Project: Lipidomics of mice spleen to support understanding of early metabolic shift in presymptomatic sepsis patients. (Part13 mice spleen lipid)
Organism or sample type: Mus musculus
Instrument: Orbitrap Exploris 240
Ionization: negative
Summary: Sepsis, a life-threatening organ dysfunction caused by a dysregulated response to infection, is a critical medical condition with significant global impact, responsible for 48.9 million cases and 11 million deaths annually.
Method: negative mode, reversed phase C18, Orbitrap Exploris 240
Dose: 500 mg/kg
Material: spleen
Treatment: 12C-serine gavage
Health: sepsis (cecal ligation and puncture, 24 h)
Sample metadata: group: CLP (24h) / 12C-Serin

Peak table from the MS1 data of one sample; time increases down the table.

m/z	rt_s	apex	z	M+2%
844.014	364	7.6e5	1	-
878.122	364	5.5e5	-	-
883.535	364	2.7e5	-	-
786.507	366	1.7e6	1	14
970.098	366	1.5e6	-	-
978.130	366	1.3e6	1	-
773.204	366	1.2e6	1	-
1016.085	366	3.6e5	-	-
684.172	366	2.0e6	1	38
824.547	366	9.0e5	-	-
683.172	367	2.7e6	-	-
639.126	367	1.1e6	1	42
714.147	367	7.2e5	-	-
1017.085	367	5.1e5	-	-
828.561	367	4.2e5	-	-
951.177	368	2.4e6	-	-
203.074	368	1.0e6	-	-
775.203	368	8.6e5	-	-
567.088	368	7.9e5	-	-
971.101	368	7.6e5	-	-
669.120	368	4.2e5	-	-
461.116	368	6.5e5	-	-
993.052	368	5.8e5	-	-
390.094	368	4.5e5	-	-
946.203	369	1.3e6	-	-
911.194	369	1.2e6	1	91
219.308	369	8.6e5	-	-
932.133	369	8.5e5	1	-
1018.085	369	7.6e5	-	-
656.160	369	6.6e5	-	-
581.140	369	5.9e5	-	-
784.513	369	4.9e5	-	-
227.494	369	4.8e5	-	-
201.071	369	8.4e5	-	-
736.493	369	7.1e5	-	-
857.208	369	6.0e5	-	-
997.161	369	5.8e5	1	-
876.150	369	4.8e5	-	-
945.203	370	1.4e6	-	-
902.216	370	1.3e6	-	-
317.072	370	9.5e5	-	-
992.048	370	7.5e5	-	-
219.557	370	6.7e5	-	-
219.807	370	5.3e5	-	-
299.044	371	1.5e6	-	-
203.082	371	1.2e6	-	-
994.047	371	1.2e6	1	75
655.158	371	1.0e6	-	-
219.551	371	4.9e5	-	-
953.121	371	2.8e6	1	70
298.047	371	2.4e6	-	-
931.133	371	8.8e5	-	-
657.157	371	3.8e5	-	-
288.936	372	5.2e5	-	-
969.103	373	2.0e6	-	-
863.163	373	1.0e6	1	67
952.175	373	1.0e6	1	-
921.103	373	4.8e5	-	-
976.133	374	2.1e6	1	-
803.197	374	8.7e5	1	-
979.132	374	7.8e5	-	-
929.133	374	3.9e5	-	-
1016.085	374	3.8e5	-	-
972.097	374	3.7e5	-	-
310.931	374	3.0e5	-	-
823.549	375	7.9e5	-	-
981.077	376	5.8e5	-	-
742.154	377	4.6e5	-	-
667.140	377	3.8e5	1	-
725.144	377	1.1e6	1	-
389.076	377	5.4e5	-	-
203.087	378	2.8e6	-	-
567.088	378	4.4e5	-	-
1367.351	379	2.8e6	1	-
639.127	379	2.6e6	1	39
755.175	379	1.5e6	1	-
803.143	379	7.0e5	-	-
775.067	379	5.3e5	-	-
774.067	379	3.8e5	-	-
896.078	379	3.7e5	-	-
440.888	379	3.7e5	-	-
372.901	379	3.3e5	-	-
417.071	379	8.0e5	-	-
1422.262	379	7.3e5	1	-
751.159	379	6.7e5	-	-
878.078	379	3.7e5	-	-
828.094	380	2.1e6	1	58
773.144	380	4.3e5	-	-
831.045	380	4.3e5	-	-
772.147	380	4.2e5	-	-
813.190	380	3.2e5	-	-
804.104	381	1.6e6	-	-
750.165	381	9.3e5	-	-
849.112	381	6.7e5	1	-
871.533	381	4.6e5	-	-
816.070	381	4.2e5	1	-
766.094	381	3.5e5	-	-
747.124	381	3.4e5	-	-
896.154	381	2.7e6	-	-
831.094	381	6.8e5	-	-
